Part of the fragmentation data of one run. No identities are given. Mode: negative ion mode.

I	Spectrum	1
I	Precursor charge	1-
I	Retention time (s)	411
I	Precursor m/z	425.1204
72.9921 | 22
119.0493 | 48
134.0367 | 45
135.0444 | 88
163.0396 | 50
181.0503 | 999
243.0627 | 23
300.3648 | 39
425.1219 | 43

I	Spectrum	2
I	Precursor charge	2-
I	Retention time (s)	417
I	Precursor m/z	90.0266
67.7589 | 21
70.6159 | 19
70.6940 | 30
73.4920 | 19
73.5553 | 17
76.9613 | 21
80.4154 | 18
83.7561 | 19
86.3625 | 18
90.0268 | 999

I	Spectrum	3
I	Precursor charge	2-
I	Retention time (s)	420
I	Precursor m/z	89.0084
71.0128 | 999
87.0078 | 718

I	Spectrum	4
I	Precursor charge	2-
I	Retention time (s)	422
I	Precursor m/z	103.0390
59.0128 | 999
103.0391 | 232

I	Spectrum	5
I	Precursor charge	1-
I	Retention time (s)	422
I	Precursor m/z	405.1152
87.0078 | 315
120.0115 | 63
143.0338 | 22
161.0450 | 999
262.1110 | 30
300.3419 | 65

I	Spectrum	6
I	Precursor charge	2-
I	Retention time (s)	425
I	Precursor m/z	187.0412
71.0128 | 14
74.0238 | 9
101.0710 | 14
115.0199 | 381
187.0417 | 999

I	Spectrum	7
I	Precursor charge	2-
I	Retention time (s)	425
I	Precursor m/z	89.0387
71.0129 | 999
87.0076 | 639

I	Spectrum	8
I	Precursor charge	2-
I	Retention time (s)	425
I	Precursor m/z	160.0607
70.0288 | 161
71.0124 | 21
72.0443 | 79
74.0237 | 999
86.0237 | 116
88.0394 | 419
98.0238 | 300
98.0596 | 42
116.0343 | 429
160.0609 | 303

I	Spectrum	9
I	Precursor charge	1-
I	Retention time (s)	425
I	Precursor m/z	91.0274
59.0128 | 307
59.9662 | 102
74.9898 | 999
75.9608 | 37
91.0273 | 483

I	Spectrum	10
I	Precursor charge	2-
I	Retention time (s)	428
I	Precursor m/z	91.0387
58.0046 | 47
59.0128 | 765
59.9662 | 117
71.0129 | 52
72.9921 | 65
74.9897 | 999
75.9607 | 42
89.0229 | 33
93.0003 | 695

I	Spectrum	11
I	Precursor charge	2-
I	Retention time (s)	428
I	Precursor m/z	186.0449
71.0128 | 17
114.0235 | 330
186.0453 | 999

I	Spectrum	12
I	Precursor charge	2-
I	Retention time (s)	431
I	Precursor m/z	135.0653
59.0127 | 194
70.6961 | 32
71.0127 | 362
73.0284 | 348
76.6962 | 33
81.0334 | 145
85.0285 | 999
89.0230 | 101
91.9753 | 28
96.5119 | 30
99.0441 | 33
101.0231 | 152
103.0391 | 44
107.8806 | 29
115.0198 | 122
117.0553 | 70
133.3144 | 33
135.0653 | 401

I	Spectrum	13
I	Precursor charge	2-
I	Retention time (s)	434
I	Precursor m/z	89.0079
71.0128 | 999
87.0077 | 641

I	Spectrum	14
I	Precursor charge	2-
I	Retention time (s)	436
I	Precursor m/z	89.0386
71.0128 | 999
87.0077 | 611

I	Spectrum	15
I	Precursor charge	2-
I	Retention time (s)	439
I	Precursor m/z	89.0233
71.0129 | 32
87.0077 | 20
89.0235 | 999

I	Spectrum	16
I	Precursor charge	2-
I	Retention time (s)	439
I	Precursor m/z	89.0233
71.0128 | 39
83.5263 | 6
87.0080 | 21
89.0235 | 999

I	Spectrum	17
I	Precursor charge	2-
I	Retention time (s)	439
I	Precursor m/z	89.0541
71.0129 | 999
87.0078 | 824

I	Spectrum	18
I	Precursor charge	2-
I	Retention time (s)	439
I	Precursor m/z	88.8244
71.0128 | 999
87.0078 | 849

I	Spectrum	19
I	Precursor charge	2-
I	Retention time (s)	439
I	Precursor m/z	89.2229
51.6981 | 509
54.3921 | 494
58.9415 | 999
64.4208 | 607
71.0126 | 776
77.9508 | 682
80.6427 | 586
86.3704 | 635
92.2625 | 542
102.0389 | 564
106.2190 | 574
107.8910 | 731

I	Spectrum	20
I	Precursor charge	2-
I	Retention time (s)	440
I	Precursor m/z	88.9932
71.0129 | 999
87.0077 | 608

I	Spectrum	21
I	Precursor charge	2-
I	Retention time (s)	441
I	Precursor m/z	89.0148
71.0128 | 999
87.0078 | 758

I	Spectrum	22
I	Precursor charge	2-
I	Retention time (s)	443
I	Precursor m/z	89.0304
71.0129 | 999
87.0080 | 882

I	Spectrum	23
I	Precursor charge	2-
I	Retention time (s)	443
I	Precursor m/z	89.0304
71.0128 | 999
87.0078 | 795

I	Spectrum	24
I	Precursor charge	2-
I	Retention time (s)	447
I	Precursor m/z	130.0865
73.8070 | 6
76.9388 | 6
76.9920 | 9
77.7847 | 6
80.5300 | 7
84.0900 | 7
84.1504 | 8
84.2522 | 6
86.3688 | 8
88.1070 | 6
96.2295 | 6
96.9127 | 6
98.6418 | 6
101.8244 | 6
107.8885 | 7
121.7929 | 8
130.0866 | 999
133.4532 | 8

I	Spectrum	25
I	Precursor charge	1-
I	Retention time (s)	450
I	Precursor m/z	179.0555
89.0235 | 999

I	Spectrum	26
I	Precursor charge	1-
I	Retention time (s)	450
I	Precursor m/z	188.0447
71.0126 | 11
72.0162 | 7
114.0235 | 6
115.0199 | 161
116.0232 | 181
188.0451 | 999

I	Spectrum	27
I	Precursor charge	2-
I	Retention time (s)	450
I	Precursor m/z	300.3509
64.4164 | 553
83.1363 | 610
86.3632 | 486
87.1792 | 525
89.2534 | 502
96.2274 | 649
107.8833 | 512
133.3655 | 562
139.3436 | 502
159.0706 | 478
176.7895 | 440
185.1652 | 999

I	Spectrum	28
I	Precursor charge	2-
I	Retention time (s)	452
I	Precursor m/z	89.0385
71.0128 | 999
87.0080 | 712

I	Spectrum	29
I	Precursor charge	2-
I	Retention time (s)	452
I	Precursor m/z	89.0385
71.0128 | 999
87.0077 | 781

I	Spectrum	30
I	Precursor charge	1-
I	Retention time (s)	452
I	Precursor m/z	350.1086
87.0078 | 999
98.0599 | 52
170.0453 | 183
300.3464 | 40
350.1094 | 182

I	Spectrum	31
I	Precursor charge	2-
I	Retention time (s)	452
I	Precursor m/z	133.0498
54.1297 | 9
56.6165 | 7
69.0336 | 205
70.7097 | 9
70.7141 | 9
71.0127 | 58
73.6589 | 7
80.4083 | 9
83.8270 | 8
86.3689 | 10
87.0441 | 61
87.8649 | 11
96.9321 | 8
113.0230 | 35
115.0388 | 50
121.7928 | 12
131.0340 | 10
133.0499 | 999

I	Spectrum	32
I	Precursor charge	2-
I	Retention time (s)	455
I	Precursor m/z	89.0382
71.0128 | 999
87.0078 | 907

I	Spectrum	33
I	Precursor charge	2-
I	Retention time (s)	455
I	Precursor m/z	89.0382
71.0128 | 999
87.0078 | 662

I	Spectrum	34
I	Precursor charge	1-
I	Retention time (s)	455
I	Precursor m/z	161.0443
57.0335 | 35
59.0125 | 26
71.0125 | 30
71.0493 | 50
72.9921 | 292
73.0282 | 27
81.0335 | 64
87.0078 | 595
87.0440 | 39
99.0442 | 349
143.0343 | 999
161.0450 | 178

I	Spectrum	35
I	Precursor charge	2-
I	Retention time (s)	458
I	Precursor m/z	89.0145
71.0128 | 999
87.0078 | 752

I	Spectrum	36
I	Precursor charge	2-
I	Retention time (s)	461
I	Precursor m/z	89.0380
71.0128 | 999
87.0078 | 569

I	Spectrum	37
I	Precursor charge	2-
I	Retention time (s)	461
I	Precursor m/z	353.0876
85.0285 | 78
88.0394 | 34
93.0336 | 26
141.1026 | 47
167.0824 | 26
179.0348 | 21
185.0929 | 160
191.0560 | 999
353.0889 | 135

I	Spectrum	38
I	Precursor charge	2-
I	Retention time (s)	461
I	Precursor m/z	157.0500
81.0337 | 99
83.0492 | 550
85.0648 | 40
95.0493 | 231
113.0599 | 385
157.0501 | 999

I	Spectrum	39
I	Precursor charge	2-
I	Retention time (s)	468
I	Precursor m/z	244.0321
61.9873 | 48
83.0239 | 25
112.0508 | 33
138.0302 | 48
154.0616 | 229
181.0364 | 999

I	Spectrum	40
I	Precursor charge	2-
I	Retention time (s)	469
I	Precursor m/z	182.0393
69.0085 | 23
83.0238 | 16
84.0272 | 11
96.0198 | 15
97.0226 | 9
123.0256 | 11
138.0303 | 45
139.0093 | 17
139.0343 | 141
140.0170 | 11
182.0406 | 999

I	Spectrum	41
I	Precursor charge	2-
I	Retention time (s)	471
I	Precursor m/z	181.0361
69.0085 | 21
83.0241 | 23
96.0194 | 23
110.0348 | 8
122.0225 | 15
138.0302 | 189
166.0127 | 5
181.0365 | 999

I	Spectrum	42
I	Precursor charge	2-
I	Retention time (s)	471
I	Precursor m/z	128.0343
82.0289 | 20
96.2298 | 5
128.0346 | 999

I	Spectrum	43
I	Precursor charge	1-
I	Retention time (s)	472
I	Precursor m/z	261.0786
61.0089 | 10
71.0128 | 36
89.0235 | 15
115.0199 | 175
145.0499 | 16
171.0466 | 7
189.0574 | 16
261.0794 | 999

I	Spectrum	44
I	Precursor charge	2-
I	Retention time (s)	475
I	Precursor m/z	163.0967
71.0129 | 93
73.0285 | 999
81.0336 | 85
83.0129 | 46
83.0492 | 22
99.0442 | 168
101.0236 | 30
145.0500 | 537

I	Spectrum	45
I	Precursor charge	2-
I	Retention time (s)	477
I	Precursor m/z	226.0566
61.9873 | 902
73.0285 | 94
145.0500 | 72
163.0607 | 999

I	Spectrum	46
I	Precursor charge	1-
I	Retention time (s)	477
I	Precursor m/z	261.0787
61.0091 | 6
71.0128 | 35
89.0230 | 14
115.0199 | 175
145.0501 | 19
189.0572 | 10
261.0794 | 999

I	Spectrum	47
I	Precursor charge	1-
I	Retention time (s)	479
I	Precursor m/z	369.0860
71.0131 | 36
73.0284 | 125
76.9690 | 96
81.0334 | 25
94.9797 | 88
132.9957 | 56
145.0503 | 56
163.0607 | 999
205.0172 | 162
223.0280 | 45
300.3602 | 51
351.0758 | 207
369.0866 | 714

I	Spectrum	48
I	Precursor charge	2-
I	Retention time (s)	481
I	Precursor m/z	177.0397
59.0128 | 999
69.0335 | 175
71.0128 | 266
72.9921 | 905
73.0281 | 113
75.9858 | 29
79.4041 | 33
83.1307 | 33
85.0286 | 346
87.0440 | 213
89.0229 | 135
97.0286 | 738
103.0027 | 510
113.0233 | 152
115.0392 | 669
141.0188 | 245
159.0286 | 97
177.0401 | 735

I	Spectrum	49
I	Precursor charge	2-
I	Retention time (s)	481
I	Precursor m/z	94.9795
76.9690 | 999
94.9797 | 440

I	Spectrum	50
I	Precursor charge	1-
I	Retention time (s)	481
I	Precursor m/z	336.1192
61.0092 | 24
71.0129 | 20
72.0161 | 5
73.0283 | 6
83.0128 | 9
146.0532 | 6
189.0570 | 28
190.0603 | 26
246.0871 | 7
300.3639 | 27
336.1199 | 999

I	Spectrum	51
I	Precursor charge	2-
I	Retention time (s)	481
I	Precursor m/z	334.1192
60.0128 | 19
71.0128 | 19
73.0284 | 12
83.0126 | 8
98.0281 | 7
145.0497 | 13
163.0603 | 7
170.0501 | 14
188.0610 | 61
244.0872 | 11
300.3258 | 7
300.3688 | 14
316.1093 | 7
334.1198 | 999

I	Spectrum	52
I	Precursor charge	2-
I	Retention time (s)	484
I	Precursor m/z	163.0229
71.0128 | 104
71.0491 | 20
72.9920 | 20
73.0285 | 999
81.0336 | 90
83.0129 | 74
83.0491 | 36
99.0442 | 198
101.0235 | 29
145.0500 | 654

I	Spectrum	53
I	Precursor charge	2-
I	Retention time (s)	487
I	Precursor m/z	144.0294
72.0444 | 76
82.0288 | 999
126.0188 | 621
144.0287 | 64

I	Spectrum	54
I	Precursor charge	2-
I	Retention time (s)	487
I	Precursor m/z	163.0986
71.0128 | 101
72.9921 | 22
73.0285 | 999
81.0336 | 86
83.0128 | 83
83.0492 | 45
99.0442 | 211
101.0236 | 38
143.0345 | 21
145.0499 | 749

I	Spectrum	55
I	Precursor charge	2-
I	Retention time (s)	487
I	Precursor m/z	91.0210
59.0128 | 117
59.9662 | 117
74.9898 | 999
75.9613 | 43
91.0207 | 146
93.0004 | 652

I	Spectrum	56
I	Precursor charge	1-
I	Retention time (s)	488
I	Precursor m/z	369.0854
71.0125 | 33
73.0285 | 115
76.9691 | 139
94.9796 | 180
132.9950 | 33
145.0497 | 45
163.0607 | 999
205.0176 | 189
223.0282 | 30
300.3655 | 37
351.0757 | 386
369.0866 | 833

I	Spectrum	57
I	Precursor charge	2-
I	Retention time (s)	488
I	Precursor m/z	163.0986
71.0128 | 92
71.0492 | 27
72.9922 | 28
73.0285 | 999
81.0335 | 84
83.0128 | 89
83.0493 | 46
99.0441 | 213
101.0235 | 34
145.0499 | 755

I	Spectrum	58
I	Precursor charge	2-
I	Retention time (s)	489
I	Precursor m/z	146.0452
57.0332 | 40
70.0283 | 143
72.0441 | 53
74.0237 | 999
76.0917 | 31
77.9388 | 39
81.7564 | 26
83.2442 | 31
83.2716 | 31
83.3164 | 29
84.0443 | 366
87.1652 | 33
87.2814 | 29
98.0238 | 278
104.0339 | 148
116.0345 | 468
146.0448 | 353
159.0548 | 31

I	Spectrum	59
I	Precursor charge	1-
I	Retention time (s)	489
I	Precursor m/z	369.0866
71.0128 | 36
73.0284 | 108
76.9690 | 188
94.9796 | 156
132.9948 | 23
145.0497 | 67
163.0607 | 999
205.0172 | 226
300.3517 | 125
351.0756 | 382
369.0866 | 839

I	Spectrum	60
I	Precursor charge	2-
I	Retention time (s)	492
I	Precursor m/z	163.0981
71.0128 | 96
71.0493 | 21
73.0285 | 999
81.0336 | 95
83.0128 | 95
83.0493 | 45
99.0442 | 233
101.0236 | 39
143.0339 | 20
145.0500 | 798

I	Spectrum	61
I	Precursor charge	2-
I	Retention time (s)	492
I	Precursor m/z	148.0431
54.1264 | 193
68.0831 | 154
76.0688 | 164
77.9425 | 158
79.4026 | 167
79.4864 | 208
83.0981 | 199
83.1118 | 176
83.1394 | 167
86.3610 | 153
87.0504 | 163
91.2672 | 158
100.0392 | 225
100.6204 | 160
107.8757 | 153
117.5968 | 186
133.2913 | 210
148.0432 | 999

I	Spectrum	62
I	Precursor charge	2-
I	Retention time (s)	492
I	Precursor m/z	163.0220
71.0128 | 100
71.0491 | 27
72.9920 | 24
73.0285 | 999
81.0336 | 98
83.0128 | 99
83.0493 | 46
87.0442 | 23
99.0442 | 208
101.0235 | 41
143.0344 | 22
145.0500 | 787

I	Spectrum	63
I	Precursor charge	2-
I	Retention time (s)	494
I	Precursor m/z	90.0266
57.2002 | 12
58.9363 | 14
72.0162 | 18
76.6736 | 13
83.5934 | 12
87.2828 | 17
87.5783 | 16
87.6050 | 16
88.0114 | 20
90.0268 | 999
96.2273 | 18
101.8696 | 14

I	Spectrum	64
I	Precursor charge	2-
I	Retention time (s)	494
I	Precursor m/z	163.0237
71.0128 | 119
71.0491 | 23
72.9920 | 22
73.0285 | 999
81.0336 | 105
83.0128 | 88
83.0492 | 48
87.0442 | 32
99.0442 | 215
101.0233 | 42
143.0345 | 21
145.0500 | 818

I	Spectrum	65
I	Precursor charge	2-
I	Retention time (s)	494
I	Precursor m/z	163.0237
71.0128 | 103
72.9920 | 26
73.0285 | 999
81.0336 | 100
83.0128 | 96
83.0492 | 47
87.0439 | 26
99.0442 | 230
101.0235 | 44
143.0344 | 24
145.0500 | 807

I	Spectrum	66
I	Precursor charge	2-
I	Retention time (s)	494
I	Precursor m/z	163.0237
71.0128 | 100
71.0491 | 23
72.9921 | 22
73.0285 | 999
81.0336 | 106
83.0128 | 94
83.0493 | 43
87.0442 | 27
99.0442 | 210
101.0234 | 39
145.0500 | 800

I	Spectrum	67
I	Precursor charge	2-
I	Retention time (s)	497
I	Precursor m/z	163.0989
71.0128 | 102
71.0492 | 23
72.9921 | 22
73.0285 | 999
81.0335 | 79
83.0129 | 86
83.0492 | 38
87.0443 | 23
99.0442 | 208
101.0235 | 40
145.0499 | 748

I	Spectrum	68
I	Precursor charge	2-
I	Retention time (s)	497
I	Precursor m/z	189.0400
68.9972 | 26
71.0127 | 23
86.0000 | 25
99.0078 | 188
99.0804 | 21
113.9950 | 24
127.0759 | 23
129.0186 | 999
129.0549 | 64
174.0166 | 276
189.0403 | 500

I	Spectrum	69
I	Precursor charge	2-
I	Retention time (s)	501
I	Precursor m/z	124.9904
79.9564 | 532
94.9799 | 305
106.9799 | 85
122.9748 | 15
124.9906 | 999

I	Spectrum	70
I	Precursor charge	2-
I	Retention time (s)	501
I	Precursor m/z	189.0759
68.9972 | 24
85.9999 | 27
99.0078 | 167
99.0807 | 25
113.9949 | 23
127.0758 | 31
129.0186 | 999
129.0547 | 89
174.0166 | 276
189.0756 | 128

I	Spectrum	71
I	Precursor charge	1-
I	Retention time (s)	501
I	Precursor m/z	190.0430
74.0232 | 39
99.0079 | 94
100.0111 | 135
100.0833 | 30
128.0780 | 36
129.0184 | 432
130.0219 | 999
130.0586 | 105
174.0160 | 49
175.0201 | 298
190.0436 | 673

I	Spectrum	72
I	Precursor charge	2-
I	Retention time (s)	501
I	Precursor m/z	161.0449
54.1259 | 34
67.6027 | 34
71.0124 | 45
73.0279 | 90
73.4074 | 29
76.6343 | 31
76.7107 | 27
76.7634 | 34
80.1556 | 27
81.0334 | 39
87.0078 | 999
107.8760 | 28
121.7857 | 27
133.0782 | 43
143.0347 | 146
155.2116 | 29
155.2240 | 32
161.0450 | 198

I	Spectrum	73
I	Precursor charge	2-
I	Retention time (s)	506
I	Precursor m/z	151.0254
65.0134 | 11
83.0241 | 59
108.0194 | 121
109.0033 | 44
151.0256 | 999

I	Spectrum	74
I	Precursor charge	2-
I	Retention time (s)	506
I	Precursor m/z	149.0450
59.0123 | 68
71.0128 | 154
73.0286 | 137
76.8243 | 19
77.9425 | 19
83.7878 | 21
83.8522 | 17
86.3603 | 18
87.0076 | 22
89.0235 | 537
103.0384 | 81
118.7383 | 21
121.7839 | 21
133.1975 | 29
145.5536 | 17
149.0450 | 999
155.3496 | 21
155.3620 | 26

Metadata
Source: Homo sapiens
Acquired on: Thermo Q Exactive HF hybrid Orbitrap
Preparation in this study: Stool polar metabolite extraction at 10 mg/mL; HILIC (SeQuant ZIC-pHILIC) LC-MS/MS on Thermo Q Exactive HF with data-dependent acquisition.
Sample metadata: material: feces; clinical group: peanut allergic; time: infancy; allergic infant: Allergic infant; chromatography: HILIC; SeQuant ZIC-pHILIC (150 x 2.1 mm,5um)
Title: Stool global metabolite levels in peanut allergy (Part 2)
